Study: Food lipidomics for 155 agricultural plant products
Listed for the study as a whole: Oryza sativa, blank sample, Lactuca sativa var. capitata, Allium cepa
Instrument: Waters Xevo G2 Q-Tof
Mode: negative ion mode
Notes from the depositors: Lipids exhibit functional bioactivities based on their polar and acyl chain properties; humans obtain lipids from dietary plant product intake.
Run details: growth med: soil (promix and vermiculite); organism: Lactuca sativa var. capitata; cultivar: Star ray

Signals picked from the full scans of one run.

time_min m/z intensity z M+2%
12.20 320.716 3.0e2 - -
12.21 130.043 3.0e2 - -
12.21 106.043 1.7e2 - -
12.21 134.035 3.2e2 - -
12.22 195.814 3.1e2 - -
12.22 669.448 6.0e2 - -
12.22 142.884 2.7e2 - -
12.22 124.054 2.0e2 - -
12.22 485.289 2.0e2 - -
12.23 694.452 4.7e2 - -
12.23 691.431 3.0e2 - -
12.23 123.058 2.2e2 - -
12.23 698.485 1.8e2 - -
12.25 696.481 3.2e2 - -
12.25 127.049 3.6e2 - -
12.25 729.426 2.5e2 - -
12.25 699.481 1.7e2 - -
12.26 697.482 3.6e2 - -
12.26 670.450 2.4e2 - -
12.26 938.534 1.6e2 - -
12.27 112.994 4.1e2 - -
12.27 751.400 2.1e2 - -
12.27 124.051 1.8e2 - -
12.27 322.719 2.1e2 - -
12.28 696.473 6.8e2 1 -
12.28 120.057 2.9e2 - -
12.29 729.436 3.9e2 - -
12.29 136.051 1.9e2 - -
12.29 691.429 2.4e2 - -
12.29 753.422 2.0e2 - -
12.29 139.007 1.5e2 - -
12.30 106.041 2.4e2 - -
12.30 756.443 2.4e2 - -
12.30 669.456 4.6e2 - -
12.30 697.491 3.4e2 - -
12.31 201.958 2.1e2 - -
12.31 144.885 2.7e2 - -
12.31 324.706 2.0e2 - -
12.31 672.477 5.3e2 - -
12.31 148.057 1.9e2 - -
12.31 734.446 1.9e2 - -
12.31 134.038 1.5e2 - -
12.32 673.468 1.6e2 - -
12.32 951.509 2.1e2 - -
12.32 197.806 1.6e2 - -
12.33 124.050 1.9e2 - -
12.34 938.554 1.6e2 - -
12.34 123.059 2.1e2 - -
12.35 320.715 2.7e2 - -
12.36 322.716 3.1e2 - -
12.36 698.477 2.4e2 - -
12.36 769.431 2.3e2 - -
12.37 756.430 2.2e2 - -
12.37 753.417 2.1e2 - -
12.37 134.034 1.9e2 - -
12.37 672.474 5.4e2 1 -
12.37 139.008 2.3e2 - -
12.37 119.944 1.8e2 - -
12.37 938.535 1.7e2 - -
12.38 123.055 2.9e2 - -
12.38 195.812 3.7e2 - -
12.38 144.882 3.2e2 - -
12.38 673.468 2.4e2 - -
12.40 144.875 2.5e2 - -
12.40 758.448 2.3e2 - -
12.40 793.446 1.7e2 - -
12.41 670.465 3.8e2 - -
12.41 672.462 4.8e2 - -
12.41 142.882 3.3e2 - -
12.41 182.835 2.0e2 - -
12.41 162.894 1.8e2 - -
12.41 139.002 3.9e2 - -
12.41 938.533 1.7e2 - -
12.41 148.052 1.5e2 - -
12.43 793.433 4.2e2 - -
12.43 322.715 3.6e2 - -
12.43 138.017 2.0e2 - -
12.43 320.715 3.2e2 - -
12.43 795.440 1.7e2 - -
12.44 221.841 1.7e2 - -
12.44 322.711 2.7e2 - -
12.44 137.005 2.6e2 - -
12.44 127.051 1.5e2 - -
12.45 951.502 3.0e2 - -
12.45 791.418 2.5e2 - -
12.45 106.040 2.2e2 - -
12.45 137.035 1.6e2 - -
12.46 187.941 3.4e2 - -
12.46 195.811 2.3e2 - -
12.46 729.431 1.7e2 - -
12.46 672.476 4.4e2 - -
12.46 670.455 2.5e2 - -
12.47 694.429 3.3e2 - -
12.47 758.468 2.6e2 - -
12.47 124.053 1.6e2 - -
12.48 669.446 5.6e2 - -
12.48 697.479 4.0e2 - -
12.48 734.470 1.7e2 - -
12.49 672.479 5.9e2 - -
12.49 791.411 1.8e2 - -
12.50 672.466 6.2e2 - -
12.50 144.879 4.6e2 - -
12.50 146.965 3.1e2 - -
12.50 231.930 2.0e2 - -
12.51 669.454 4.0e2 - -
12.51 106.039 2.2e2 - -
12.51 139.005 2.2e2 - -
12.51 219.846 2.3e2 - -
12.51 123.056 1.8e2 - -
12.52 127.052 1.7e2 - -
12.52 130.041 1.5e2 - -
12.53 197.807 1.6e2 - -
12.54 137.039 2.0e2 - -
12.54 146.968 4.3e2 - -
12.55 755.424 2.3e2 - -
12.55 739.448 2.2e2 - -
12.55 763.458 1.8e2 - -
12.56 144.882 3.6e2 - -
12.56 124.049 3.0e2 - -
12.56 697.480 4.6e2 - -
12.56 110.037 2.0e2 - -
12.56 127.049 1.6e2 - -
12.57 694.460 4.8e2 - -
12.57 430.633 2.4e2 - -
12.57 195.814 1.6e2 - -
12.58 106.040 1.9e2 - -
12.58 754.429 2.4e2 - -
12.58 758.465 2.1e2 - -
12.58 734.464 2.2e2 - -
12.60 756.444 3.4e2 - -
12.60 670.452 2.9e2 - -
12.60 137.010 2.2e2 - -
12.62 320.720 3.3e2 - -
12.62 791.424 2.5e2 - -
12.62 134.033 2.2e2 - -
12.62 125.036 1.7e2 - -
12.63 694.442 4.6e2 - -
12.63 730.433 3.4e2 - -
12.63 793.433 2.2e2 - -
12.63 107.027 2.2e2 - -
12.63 729.425 2.4e2 - -
12.63 127.051 2.0e2 - -
12.63 813.374 1.7e2 - -
12.63 698.466 1.6e2 - -
12.64 106.040 2.6e2 - -
12.64 288.755 1.8e2 - -
12.65 142.883 2.8e2 - -
12.65 130.038 2.1e2 - -
12.65 815.432 2.0e2 - -
12.66 123.056 1.6e2 - -
12.66 322.718 3.0e2 - -
12.66 670.458 2.5e2 - -
12.67 770.435 1.7e2 - -
12.67 793.440 4.6e2 - -
12.67 162.840 2.7e2 - -
12.69 146.968 3.1e2 - -
12.69 670.447 3.9e2 - -
12.69 740.442 2.0e2 - -
12.70 791.414 3.8e2 - -
12.70 320.718 3.8e2 - -
12.70 673.465 5.4e2 - -
12.71 107.025 1.8e2 - -
12.71 692.433 2.1e2 - -
12.72 691.442 3.3e2 - -
12.72 122.032 2.5e2 - -
12.72 729.412 1.6e2 - -
12.72 691.432 5.0e2 - -
12.72 670.462 4.3e2 - -
12.72 134.868 2.4e2 - -
12.72 139.004 1.9e2 - -
12.73 322.711 1.8e2 - -
12.73 673.479 5.7e2 - -
12.73 793.433 3.6e2 - -
12.74 148.049 2.3e2 - -
12.74 815.414 5.9e2 - -
12.74 320.718 3.7e2 - -
12.76 769.440 3.8e2 - -
12.76 322.721 3.4e2 - -
12.76 157.929 2.2e2 - -
12.76 134.034 1.6e2 - -
12.77 142.881 2.6e2 - -
12.77 216.910 2.3e2 - -
12.77 770.427 1.6e2 - -
12.77 670.449 4.9e2 - -
12.77 813.376 2.2e2 - -
12.77 182.835 1.8e2 - -
12.78 793.438 3.7e2 - -
12.78 673.465 3.1e2 - -
12.78 137.007 2.2e2 - -
12.78 791.415 3.7e2 - -
12.78 187.940 2.0e2 - -
12.78 106.041 2.0e2 - -
12.79 144.880 3.0e2 - -
12.79 219.843 1.8e2 - -
12.80 146.966 3.2e2 - -
12.81 123.058 2.2e2 - -
12.81 691.436 4.7e2 - -
12.81 142.881 3.8e2 - -
12.81 673.488 2.9e2 - -
12.81 187.943 2.2e2 - -
12.82 160.842 2.8e2 - -
12.82 769.439 2.4e2 - -
12.82 699.493 2.0e2 - -
12.82 134.864 1.7e2 - -
12.82 195.811 2.6e2 - -
12.82 794.444 2.8e2 1 -
12.82 136.052 2.4e2 - -
12.82 167.877 1.7e2 - -
12.84 324.717 2.2e2 - -
12.85 670.458 3.7e2 - -
12.87 219.844 2.4e2 - -
12.87 106.039 3.6e2 - -
12.87 132.870 1.7e2 - -
12.88 124.051 2.3e2 - -
12.88 188.970 1.5e2 - -
12.89 144.886 2.0e2 - -
12.89 113.001 1.6e2 - -
12.89 148.054 1.6e2 - -
12.89 320.712 2.6e2 - -
12.89 130.965 2.6e2 - -
12.90 697.477 4.2e2 - -
12.90 162.840 4.1e2 - -
12.90 322.718 1.9e2 - -
12.91 144.879 3.2e2 - -
12.91 673.480 2.4e2 - -
12.92 160.846 3.8e2 - -
12.92 146.962 2.5e2 - -
12.92 304.915 3.9e2 - -
12.92 180.927 1.9e2 - -
12.92 144.884 1.6e2 - -
12.93 187.861 1.6e2 - -
12.93 134.864 1.6e2 - -
12.94 691.436 3.7e2 1 -
12.95 182.836 3.5e2 - -
12.97 696.464 5.5e2 - -
12.97 691.430 3.9e2 - -
12.98 669.451 5.1e2 - -
12.98 322.717 4.8e2 - -
12.98 106.042 3.4e2 - -
12.98 318.931 1.8e2 - -
13.00 304.914 6.6e2 - -
13.00 693.460 4.6e2 - -
13.00 320.713 3.6e2 - -
13.00 673.473 2.0e2 - -
13.00 180.923 3.8e2 - -
13.00 187.861 3.3e2 - -
13.00 132.868 2.2e2 - -
13.00 252.998 1.6e2 - -
13.01 182.922 3.2e2 - -
13.01 324.715 2.1e2 - -
13.02 697.465 1.9e2 - -
13.02 146.970 1.6e2 - -
13.02 162.840 3.8e2 - -
13.02 691.434 1.8e2 - -
13.02 322.711 3.7e2 - -
13.02 669.445 3.4e2 - -
13.02 132.864 2.0e2 - -
13.03 182.918 4.3e2 - -
13.04 304.912 3.1e2 - -
13.04 123.057 2.6e2 - -
13.04 182.835 1.9e2 - -
13.04 121.039 2.0e2 - -
13.04 210.953 2.7e2 - -
13.05 695.468 6.4e2 - -
13.05 320.713 4.8e2 - -
13.05 164.835 2.5e2 - -
13.06 669.451 2.6e2 - -
13.06 134.865 5.2e2 - -
13.06 144.880 4.6e2 - -
13.06 146.964 4.3e2 - -
13.07 671.462 5.4e2 - -
13.07 322.717 3.1e2 - -
13.07 252.992 2.2e2 - -
13.07 324.709 3.6e2 - -
13.07 130.966 3.3e2 - -
13.07 107.027 2.0e2 - -
13.08 136.864 3.2e2 - -
13.08 210.890 1.8e2 - -
13.08 210.947 3.0e2 - -
13.09 106.039 3.0e2 - -
13.09 318.714 2.7e2 - -
13.09 170.871 1.8e2 - -
13.10 693.449 5.3e2 - -
13.10 144.884 2.3e2 - -
13.10 133.041 1.6e2 - -
13.11 146.939 2.0e2 - -
13.11 697.476 1.6e2 - -
13.12 146.961 1.7e2 - -
13.13 130.966 3.5e2 - -
13.13 188.974 2.0e2 - -
13.13 109.043 4.5e2 - -
13.13 130.039 1.7e2 - -
13.14 180.925 6.1e2 - -
13.14 276.742 1.8e2 - -
13.14 168.903 3.1e2 - -
13.14 136.865 2.6e2 - -
13.14 134.037 1.7e2 - -
13.14 695.465 4.6e2 - -
13.14 189.857 1.9e2 - -
13.15 672.469 2.0e2 - -
13.16 205.937 1.6e2 - -
13.16 182.922 5.6e2 - -
13.16 278.738 2.5e2 - -
13.17 318.724 2.2e2 - -
13.17 166.909 3.4e2 - -
13.17 693.446 3.3e2 - -
13.17 304.917 3.2e2 - -
13.17 693.456 3.2e2 - -
13.18 137.011 1.7e2 - -
13.18 322.714 3.0e2 - -
13.19 187.863 3.8e2 - -
13.19 276.738 3.0e2 - -
13.19 671.473 3.3e2 - -
13.19 146.938 2.0e2 - -
13.19 146.966 2.0e2 - -
13.20 210.900 2.5e2 - -
13.20 136.866 2.8e2 - -
13.20 144.879 2.0e2 - -
13.21 187.859 3.3e2 - -
13.21 232.760 1.8e2 - -
13.21 210.945 3.6e2 - -
13.21 106.041 1.6e2 - -
13.22 160.840 2.6e2 - -
13.22 320.719 2.1e2 - -
13.22 134.036 1.6e2 - -
13.22 203.938 4.6e2 - -
13.23 166.895 1.9e2 - -
13.23 148.051 1.8e2 - -
13.23 123.052 1.9e2 - -
13.24 232.765 2.8e2 - -
13.24 124.055 1.7e2 - -
13.24 276.735 4.3e2 - -
13.24 228.978 3.4e2 - -
13.24 320.711 1.6e2 - -
13.25 230.980 2.0e2 - -
13.25 214.964 1.5e2 - -
13.27 189.856 2.0e2 - -
13.27 234.758 2.6e2 - -
13.27 322.718 2.2e2 - -
13.27 696.467 1.6e2 - -
13.28 205.942 2.1e2 - -
13.28 223.799 1.8e2 - -
13.28 136.862 4.2e2 - -
13.28 320.716 2.6e2 - -
13.29 166.906 4.0e2 - -
13.29 184.921 5.0e2 - -
13.29 106.040 2.1e2 - -
13.31 123.903 2.6e2 - -
13.31 203.942 1.9e2 - -
13.32 136.858 3.2e2 - -
13.32 223.796 2.0e2 - -
13.32 109.041 4.6e2 - -
13.32 110.037 1.7e2 - -
13.33 671.459 3.1e2 - -
13.33 206.974 2.0e2 - -
13.33 144.880 1.9e2 - -
13.33 166.906 4.7e2 - -
13.33 276.743 4.2e2 - -
13.33 168.906 3.4e2 - -
13.33 322.719 1.8e2 - -
13.34 234.763 4.0e2 - -
13.34 183.924 1.7e2 - -
13.35 146.941 2.1e2 - -
13.35 230.769 5.8e2 - -
13.36 126.056 3.0e2 - -
13.36 205.939 2.4e2 - -
13.36 189.858 1.9e2 - -
13.36 106.040 1.6e2 - -
13.36 137.008 1.5e2 - -
13.37 180.844 4.1e2 - -
13.37 166.911 3.0e2 - -
13.37 695.463 2.6e2 - -
13.37 174.953 2.3e2 - -
13.37 341.053 1.8e2 - -
13.38 109.044 4.2e2 - -
13.38 671.471 2.7e2 - -
13.39 178.840 6.1e2 - -
13.39 210.951 3.9e2 - -
13.39 278.742 3.1e2 - -
13.39 187.861 2.2e2 - -
13.39 256.959 1.8e2 - -
13.39 695.474 1.5e2 - -
13.39 203.937 3.8e2 - -
13.39 322.712 2.1e2 - -
13.40 223.798 2.8e2 - -
13.40 696.472 2.1e2 - -
13.40 139.897 1.5e2 - -
13.41 166.908 3.5e2 - -
13.41 160.841 3.1e2 - -
13.41 168.900 2.9e2 - -
13.41 146.967 2.4e2 - -
13.41 205.938 2.2e2 - -
13.41 278.820 1.9e2 - -
13.42 693.451 2.0e2 - -
13.43 137.009 3.2e2 - -
13.43 123.903 1.7e2 - -
13.43 671.459 1.8e2 - -
13.43 174.955 2.6e2 - -
13.43 168.908 1.9e2 - -
13.44 184.919 3.4e2 - -
